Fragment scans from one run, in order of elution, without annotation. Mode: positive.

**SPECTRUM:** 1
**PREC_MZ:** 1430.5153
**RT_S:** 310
MZ;Abund
373.271;43
391.283;103
817.581;1000
818.585;526
819.590;146

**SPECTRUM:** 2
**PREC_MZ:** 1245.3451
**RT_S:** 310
MZ;Abund
373.272;65
391.282;68
426.318;195
427.321;53
431.273;297
432.276;89
632.412;96
632.919;105
817.580;148
818.589;59
836.556;727
837.059;762
837.556;487
838.064;138
838.563;108
839.567;1000
840.569;376
841.568;99
1040.692;35
1041.213;47
1041.704;35

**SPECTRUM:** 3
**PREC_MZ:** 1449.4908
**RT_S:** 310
MZ;Abund
373.268;50
392.303;50
426.321;144
431.270;76
432.280;48
632.917;70
817.585;387
818.594;196
819.600;116
834.595;71
836.556;1000
836.983;102
837.061;949
837.561;528
838.061;249
838.553;103
839.074;82
839.563;984
840.567;466
841.573;93
842.577;62
1040.206;63
1040.708;268
1041.207;354
1041.422;50
1041.711;291
1042.213;268
1245.348;85

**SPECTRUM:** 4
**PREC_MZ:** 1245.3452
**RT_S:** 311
MZ;Abund
373.278;70
391.279;137
426.325;236
427.239;31
427.325;41
429.257;104
430.256;42
431.271;521
432.283;135
449.274;37
632.397;73
633.411;64
636.921;34
817.569;149
818.586;107
819.587;50
827.051;32
836.560;252
837.063;310
837.552;245
838.065;79
838.570;121
839.032;39
839.469;33
839.566;1000
840.565;448
841.562;120

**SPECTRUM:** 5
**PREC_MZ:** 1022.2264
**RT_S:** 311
MZ;Abund
235.100;32
355.258;206
373.270;596
374.267;112
375.270;44
391.283;1000
392.287;318
393.297;86
394.293;34
431.282;44
433.296;31
520.265;56
610.294;51
611.254;39
613.276;190
615.295;41
616.221;162
617.229;39
617.268;53
618.252;92
618.334;42
817.573;496
818.580;338
818.685;34
819.599;114
820.624;32

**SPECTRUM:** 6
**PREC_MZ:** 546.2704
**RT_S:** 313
MZ;Abund
85.033;167
86.039;34
123.048;196
124.052;43
144.104;86
147.047;62
163.074;70
177.093;31
277.213;141
305.208;652
306.212;162
407.242;183
408.255;33
466.313;1000
467.318;254
468.325;32
544.276;34

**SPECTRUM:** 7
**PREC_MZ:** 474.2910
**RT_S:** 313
MZ;Abund
159.123;35
355.259;106
373.273;32
431.275;1000
432.277;310
433.280;41
437.342;34
447.247;94
448.242;31
449.288;33
465.249;48
472.308;31

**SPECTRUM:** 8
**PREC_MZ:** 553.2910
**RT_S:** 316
MZ;Abund
85.033;870
93.073;178
107.090;160
119.091;153
120.086;404
130.090;365
131.090;323
133.100;295
144.104;604
145.103;367
148.098;138
149.059;137
159.120;369
161.133;204
164.038;134
166.087;168
177.056;190
182.082;140
183.071;247
187.148;231
201.164;158
243.147;182
269.187;143
274.107;264
277.085;375
331.183;162
337.256;216
553.294;1000

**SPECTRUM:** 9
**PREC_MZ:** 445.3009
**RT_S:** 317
MZ;Abund
83.095;35
99.088;35
105.075;47
109.109;42
117.083;35
134.102;47
136.065;56
138.093;57
145.100;38
153.100;69
159.126;87
163.078;46
163.113;36
206.123;35
207.116;40
215.137;46
251.090;51
252.134;40
277.146;47
287.200;43
355.265;51
411.219;44
427.245;388
428.245;110
429.195;46
429.235;57
443.306;37
445.301;1000

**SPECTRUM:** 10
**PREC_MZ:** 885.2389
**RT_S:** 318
MZ;Abund
177.055;85
178.058;27
227.179;18
257.111;20
313.220;17
331.080;15
337.246;21
343.079;77
344.077;16
346.093;21
351.088;17
355.262;41
356.263;35
357.276;55
358.282;19
373.274;68
374.279;26
375.281;21
391.286;24
413.263;18
427.318;19
431.260;22
552.221;17
579.154;73
597.150;22
598.148;20
604.714;21
885.239;1000

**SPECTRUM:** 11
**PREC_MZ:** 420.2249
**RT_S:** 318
MZ;Abund
105.077;73
121.099;39
130.070;259
131.070;54
134.029;36
145.062;56
145.102;60
166.051;38
166.088;442
178.088;38
179.106;54
180.101;347
181.104;66
185.135;62
189.131;39
206.121;38
231.029;46
235.126;103
249.134;52
257.196;41
277.129;85
280.119;94
295.143;1000
296.146;207
297.140;40
299.087;38
355.255;52
359.066;47

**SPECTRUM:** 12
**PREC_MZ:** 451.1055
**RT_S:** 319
MZ;Abund
109.031;127
109.107;81
121.046;83
139.051;119
139.109;64
145.030;185
149.065;73
163.154;68
172.093;64
177.008;132
177.057;1000
178.056;140
201.010;86
207.137;65
229.158;78
243.022;76
261.027;167
277.217;75
353.246;96
355.266;171
356.270;112
373.277;88
374.266;71
393.278;66
429.233;93
437.070;77
447.238;165
449.264;173

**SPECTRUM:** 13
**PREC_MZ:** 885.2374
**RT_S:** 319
MZ;Abund
86.102;40
147.049;41
177.057;158
178.062;66
180.104;42
337.251;37
343.077;76
345.099;54
354.250;37
355.267;59
356.257;60
357.276;85
373.262;126
374.245;35
375.266;43
391.185;36
391.288;39
429.260;34
431.276;33
432.280;56
439.192;33
453.189;34
475.186;34
485.321;35
536.227;56
571.271;42
579.146;95
885.244;1000

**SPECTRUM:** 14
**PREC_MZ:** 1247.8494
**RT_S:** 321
MZ;Abund
373.272;96
374.277;31
426.323;112
427.324;38
429.253;52
431.276;672
432.276;195
449.285;67
817.575;77
818.587;100
819.602;32
839.561;1000
840.570;398
841.571;121

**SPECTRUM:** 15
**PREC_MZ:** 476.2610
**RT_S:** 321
MZ;Abund
116.076;88
135.119;97
145.105;93
147.120;96
161.135;88
187.153;92
231.175;83
247.163;120
249.185;87
337.256;79
355.260;1000
356.265;199
359.181;76
373.274;518
374.282;161
375.282;80
401.252;89
411.221;125
428.270;167
429.233;177
431.276;160
432.280;373
447.241;576
448.253;86
450.282;90
465.250;758
466.256;83
474.387;82

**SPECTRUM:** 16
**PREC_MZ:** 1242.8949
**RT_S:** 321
MZ;Abund
355.257;79
373.272;447
374.271;242
391.278;77
423.270;231
424.287;169
424.317;85
426.319;826
427.324;135
428.320;121
429.257;135
430.266;109
431.275;667
432.279;202
472.185;79
799.569;203
816.559;75
817.518;108
817.583;1000
818.583;295
834.607;234
835.617;149
837.540;97
838.545;103
839.567;983
840.570;213
914.038;78
982.672;70

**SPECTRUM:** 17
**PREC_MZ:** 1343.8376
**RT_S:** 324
MZ;Abund
183.151;38
217.157;56
381.312;112
418.186;45
431.216;40
431.279;87
432.264;56
449.286;50
491.135;41
525.295;41
586.304;46
594.259;39
733.292;40
817.628;40
837.508;48
839.566;1000
840.565;537
841.588;271
898.774;45
972.103;54
1008.925;38
1040.986;63
1070.182;46
1088.321;58
1169.351;39
1183.355;43
1197.400;41

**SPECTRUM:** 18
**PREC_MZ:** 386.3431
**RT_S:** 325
MZ;Abund
93.075;81
95.089;69
108.092;74
109.105;95
121.106;218
131.090;84
133.091;56
137.129;74
138.094;114
146.066;62
147.121;116
152.150;82
159.121;124
195.111;74
197.132;99
201.129;64
211.075;69
223.145;60
252.187;69
263.243;60
294.078;57
332.295;117
335.237;119
350.304;1000
351.305;268
353.246;136
367.325;289
368.322;86

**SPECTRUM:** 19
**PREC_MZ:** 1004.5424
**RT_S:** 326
MZ;Abund
147.045;151
159.083;67
208.068;68
213.085;67
381.315;74
389.258;70
431.273;87
441.277;105
462.265;483
463.283;108
464.258;65
466.227;66
480.277;376
481.275;296
496.281;109
498.286;1000
499.289;217
500.290;103
516.304;178
538.273;73
539.289;136
542.276;65
561.252;70
594.229;81
596.275;155
763.780;91
922.835;69
944.024;71

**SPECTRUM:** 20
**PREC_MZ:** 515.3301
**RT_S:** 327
MZ;Abund
110.077;114
156.076;131
161.024;68
166.088;119
171.120;105
177.051;85
177.131;81
180.103;83
195.101;157
199.108;88
201.167;97
203.146;70
214.028;101
228.040;67
275.200;77
375.113;89
393.124;1000
395.218;69
413.234;200
431.247;416
449.256;316
450.264;87
451.156;67
467.267;587
496.272;82
513.315;145
513.355;212
515.331;975

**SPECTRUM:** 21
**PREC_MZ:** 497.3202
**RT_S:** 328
MZ;Abund
95.091;90
105.073;88
107.091;109
109.107;76
120.068;146
126.024;187
133.102;177
149.100;123
161.134;109
173.132;220
175.151;78
177.056;78
183.120;88
189.124;94
199.146;108
213.168;106
216.147;95
285.123;83
293.140;76
313.209;97
319.230;78
335.196;81
337.255;146
357.201;118
431.239;78
449.259;78
468.267;80
497.322;1000

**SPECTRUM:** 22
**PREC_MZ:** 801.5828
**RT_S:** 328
MZ;Abund
135.119;85
149.140;60
161.131;88
177.123;87
229.150;73
282.074;67
295.222;59
303.224;69
319.247;53
337.248;136
355.263;1000
356.264;291
357.278;229
358.288;73
369.261;61
373.219;65
373.271;871
374.273;281
375.291;60
389.274;60
391.285;162
413.265;56
415.285;59
462.266;77
489.168;54
551.722;66
643.007;58
744.346;61

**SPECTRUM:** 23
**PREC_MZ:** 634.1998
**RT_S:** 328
MZ;Abund
127.088;68
163.039;153
184.077;113
190.951;109
201.176;63
233.152;109
243.177;66
257.183;64
303.236;63
317.202;68
342.140;63
364.258;69
403.238;74
484.254;89
491.165;63
500.219;113
502.258;130
511.214;83
520.266;160
521.270;145
522.240;111
534.214;217
535.223;65
536.234;1000
537.234;354
538.236;103
554.248;84
631.369;78

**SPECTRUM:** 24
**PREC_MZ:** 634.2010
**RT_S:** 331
MZ;Abund
116.076;119
148.007;137
150.053;77
159.116;120
174.024;128
177.056;111
178.061;112
191.140;89
224.071;77
355.268;100
362.203;92
365.145;83
484.250;117
493.183;110
502.253;108
508.216;88
520.270;162
521.289;125
534.213;239
535.230;144
536.236;1000
537.238;218
538.236;137
554.238;115
555.258;102
558.262;88
563.376;113
632.289;94

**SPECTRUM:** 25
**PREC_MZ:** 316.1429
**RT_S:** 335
MZ;Abund
124.079;77
138.092;40
166.084;36
180.103;1000
181.108;97
182.107;31
204.033;72
205.039;38
206.049;78
222.041;78
224.060;73
225.059;36
240.056;306
241.058;34
242.070;105
258.067;201

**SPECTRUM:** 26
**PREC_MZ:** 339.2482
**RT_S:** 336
MZ;Abund
108.086;36
120.084;97
121.091;46
124.079;64
138.093;115
162.091;43
178.052;30
180.104;1000
181.106;126
196.068;45
198.082;38
204.033;73
206.051;129
214.073;76
222.046;52
224.059;196
240.054;244
242.069;376
243.073;66
258.066;148
329.116;34

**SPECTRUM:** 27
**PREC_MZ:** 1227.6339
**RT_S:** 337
MZ;Abund
180.089;35
180.105;48
303.172;86
305.189;86
357.279;36
508.208;31
542.236;32
595.344;147
596.356;44
615.323;39
617.329;92
618.338;61
631.285;131
632.272;44
633.224;71
633.293;458
634.296;233
635.288;74
637.303;40
639.315;94
697.311;34
936.375;136
937.362;60
937.384;76
938.368;107
939.364;37
1225.616;149
1227.640;1000

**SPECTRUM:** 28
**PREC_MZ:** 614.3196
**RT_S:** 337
MZ;Abund
180.104;369
181.107;39
202.085;199
303.171;299
304.174;52
305.185;55
313.151;1000
314.152;120
315.166;393
316.173;44
325.151;752
326.155;66
327.167;171
462.265;45
492.240;43
508.209;39

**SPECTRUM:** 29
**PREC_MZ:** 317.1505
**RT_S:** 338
MZ;Abund
124.080;89
136.117;35
138.093;35
180.103;1000
181.105;86
204.033;38
206.052;36
224.061;74
240.054;202
242.069;213
258.067;149

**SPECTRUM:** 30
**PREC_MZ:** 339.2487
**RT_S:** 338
MZ;Abund
120.085;117
121.090;75
124.079;70
126.096;36
138.093;115
162.092;64
170.052;37
178.057;49
180.103;1000
181.106;191
182.050;37
196.066;64
198.082;40
204.036;121
206.049;219
214.075;54
222.045;101
224.060;193
240.054;250
241.058;48
242.070;404
243.074;37
258.065;220

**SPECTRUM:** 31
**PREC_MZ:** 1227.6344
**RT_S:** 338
MZ;Abund
180.103;104
303.171;194
305.186;72
468.260;70
508.197;48
542.240;49
593.326;183
595.358;76
615.308;254
616.311;110
617.330;161
618.316;124
619.345;54
631.213;54
631.277;761
632.284;251
633.298;400
634.299;93
635.304;169
637.297;216
638.287;71
936.362;138
937.372;98
938.385;71
1223.619;246
1224.624;222
1225.631;836
1227.643;1000

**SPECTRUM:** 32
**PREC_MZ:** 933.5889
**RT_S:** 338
MZ;Abund
180.105;269
181.103;82
202.085;42
303.168;206
304.176;116
305.187;131
310.195;40
313.153;249
314.159;62
315.167;326
325.147;230
327.164;97
473.326;43
493.251;43
508.203;46
519.281;51
542.246;41
544.365;39
615.313;858
616.320;586
617.332;1000
618.331;473
619.345;579
620.350;245
621.339;41
631.272;62
633.300;51
635.324;46

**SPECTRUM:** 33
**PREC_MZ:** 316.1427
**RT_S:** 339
MZ;Abund
120.084;34
124.079;81
138.094;60
166.088;32
180.103;1000
181.106;110
204.034;50
206.046;43
222.043;60
224.059;73
240.054;220
241.058;33
242.069;202
258.064;167

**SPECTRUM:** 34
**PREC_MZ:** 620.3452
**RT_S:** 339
MZ;Abund
146.061;41
148.005;33
148.075;128
180.102;82
202.084;975
203.087;203
230.042;107
281.164;40
313.151;815
314.154;299
315.166;1000
316.170;189
325.151;394
326.153;138
327.166;335
328.170;77
492.246;31
617.332;181
618.334;119

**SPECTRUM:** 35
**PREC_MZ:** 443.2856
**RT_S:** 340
MZ;Abund
95.093;44
97.099;47
107.092;41
109.105;45
119.089;77
123.122;46
126.098;30
137.100;38
145.106;51
147.118;88
155.011;32
159.120;33
163.035;45
180.105;94
191.043;33
218.092;31
239.184;34
240.041;31
275.131;33
283.218;34
287.239;30
335.096;31
337.203;31
357.277;39
358.278;48
414.232;46
432.256;47
443.286;1000

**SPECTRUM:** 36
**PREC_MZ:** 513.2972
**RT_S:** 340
MZ;Abund
180.103;1000
181.108;182
303.170;303
304.185;36
329.121;59
331.129;30
347.127;139
348.128;31
349.146;49
355.262;36
357.279;45
365.139;322
366.146;55
367.152;157
392.111;75
510.258;76
511.313;56

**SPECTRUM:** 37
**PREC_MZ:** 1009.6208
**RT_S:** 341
MZ;Abund
206.048;45
208.065;42
303.166;47
313.152;100
315.166;52
325.155;53
326.160;62
327.164;50
357.277;56
391.278;44
413.265;50
415.262;50
462.263;63
520.273;263
521.280;45
536.256;64
538.278;131
615.314;409
616.312;174
617.252;52
617.328;1000
618.242;151
618.334;418
619.223;57
619.276;86
619.343;233
620.323;161
621.345;65

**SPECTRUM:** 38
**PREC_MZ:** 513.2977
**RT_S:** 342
MZ;Abund
180.103;1000
181.086;74
181.111;90
189.131;71
223.156;78
231.172;69
303.172;297
305.175;68
331.142;75
333.207;83
347.114;98
349.142;78
357.281;71
365.137;123
367.146;92
391.294;99
413.210;88
413.255;134
414.274;136
445.221;78
447.233;76
464.184;71
465.255;124
477.286;81
510.259;143
511.261;148
511.303;193
511.334;183

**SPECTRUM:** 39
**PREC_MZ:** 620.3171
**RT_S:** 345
MZ;Abund
148.007;172
165.096;51
202.084;283
203.085;114
230.041;1000
231.047;232
313.151;223
314.150;72
315.163;351
316.165;88
325.149;88
326.154;61
327.173;49
337.253;51
393.966;61
395.257;169
396.248;59
477.989;100
484.245;219
485.251;80
502.262;284
503.261;83
520.263;195
538.277;56
540.004;202
558.020;82
618.329;102
620.315;408

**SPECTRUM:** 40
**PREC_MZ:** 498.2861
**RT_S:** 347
MZ;Abund
93.076;510
98.004;490
107.091;698
115.076;611
126.087;617
161.132;852
167.032;483
167.094;530
173.133;483
174.101;510
177.138;530
185.134;611
200.023;510
208.070;657
208.130;476
217.188;557
282.029;597
293.219;691
294.209;543
295.154;570
295.198;617
337.247;731
343.093;483
353.202;1000
413.199;631
432.250;483
453.242;664
498.285;805

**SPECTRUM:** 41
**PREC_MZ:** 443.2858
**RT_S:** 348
MZ;Abund
81.069;73
95.088;71
105.075;121
107.090;78
109.108;137
117.076;114
119.094;113
132.101;102
137.060;76
153.107;89
161.095;75
165.091;91
181.099;83
195.070;75
213.079;79
235.101;92
236.106;149
280.232;74
328.191;75
353.191;181
353.218;81
354.198;134
357.283;90
371.209;107
373.223;109
429.226;81
431.245;96
443.287;1000

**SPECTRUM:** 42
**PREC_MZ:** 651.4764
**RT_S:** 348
MZ;Abund
335.217;108
337.233;1000
338.237;188
339.242;42

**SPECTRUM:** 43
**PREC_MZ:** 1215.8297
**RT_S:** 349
MZ;Abund
821.524;50
823.538;1000
824.541;514
825.549;112
1215.831;77

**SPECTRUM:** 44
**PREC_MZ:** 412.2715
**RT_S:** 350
MZ;Abund
95.092;123
109.107;102
135.122;175
147.119;193
149.137;89
161.135;194
173.132;66
175.150;92
189.165;101
201.164;68
207.135;69
209.150;61
213.161;89
215.180;63
221.150;97
229.158;63
229.196;72
235.169;130
247.169;159
249.181;100
263.200;60
321.251;76
339.262;149
357.277;1000
358.279;257
359.283;93
409.247;70
410.253;181

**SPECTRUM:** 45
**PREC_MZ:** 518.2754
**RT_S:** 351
MZ;Abund
135.117;60
141.024;37
142.940;42
186.138;42
215.178;50
394.154;45
395.219;155
397.217;51
411.211;68
413.229;476
414.238;127
429.239;39
431.241;1000
432.241;95
433.257;37
434.251;48
449.253;992
450.265;248
451.272;46
465.239;99
467.209;40
467.267;541
468.264;149
495.253;62
515.261;49
515.340;50
515.373;53
516.328;67

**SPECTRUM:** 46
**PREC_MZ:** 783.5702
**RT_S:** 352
MZ;Abund
245.149;31
309.259;324
310.263;99
327.272;36
337.254;117
338.252;47
339.265;52
355.262;667
356.266;179
357.276;284
358.281;76
373.272;1000
374.276;264
375.281;75
391.284;534
392.285;113
393.289;40
413.266;34

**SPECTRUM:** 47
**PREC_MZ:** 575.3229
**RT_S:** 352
MZ;Abund
116.073;140
122.977;58
123.055;80
147.116;59
155.062;60
158.099;215
181.050;63
197.135;92
206.104;142
213.166;77
271.182;1000
272.187;291
294.212;58
299.121;78
299.175;390
300.175;68
319.185;297
320.182;98
355.258;74
357.283;77
411.214;62
412.259;101
413.260;134
432.256;68
509.297;58
569.216;60
573.350;71
573.414;62

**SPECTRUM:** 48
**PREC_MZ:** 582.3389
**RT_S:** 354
MZ;Abund
145.102;39
146.062;1000
147.067;61
174.056;286
192.066;395
193.074;38
579.343;30

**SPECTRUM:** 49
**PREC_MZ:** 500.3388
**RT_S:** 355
MZ;Abund
95.089;236
109.103;155
121.104;254
129.091;183
133.105;166
136.123;179
137.064;201
148.120;181
151.114;179
157.104;166
159.119;218
161.065;161
165.103;214
173.135;344
203.146;157
206.032;168
208.059;174
215.176;205
221.163;161
237.074;221
289.119;166
303.078;188
329.203;166
395.259;263
426.427;157
455.140;170
498.331;347
500.337;1000

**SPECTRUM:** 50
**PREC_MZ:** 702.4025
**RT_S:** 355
MZ;Abund
116.072;32
184.069;34
227.178;33
229.151;37
287.172;118
315.163;40
333.180;1000
334.184;173
361.173;34
446.258;38
474.256;94
587.343;68

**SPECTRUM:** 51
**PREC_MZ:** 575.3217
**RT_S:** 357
MZ;Abund
116.073;107
124.113;31
158.098;80
172.117;158
174.122;34
177.056;31
206.101;67
229.153;62
265.194;33
271.179;1000
272.180;120
299.175;382
300.175;117
319.181;261
320.187;33
347.177;44
412.254;81
413.241;31

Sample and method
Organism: Mus musculus
Instrument: maXis 4G
Preparation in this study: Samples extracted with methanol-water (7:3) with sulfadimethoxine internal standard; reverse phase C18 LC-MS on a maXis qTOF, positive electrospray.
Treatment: phenylalanocholic, leucocholic and tyrosocholic acid gavage
Extract: methanol-water (7:3)
Time: time point 1
Material: feces
Project: Bile acids gavage experiment
Tags: bile acids, mice
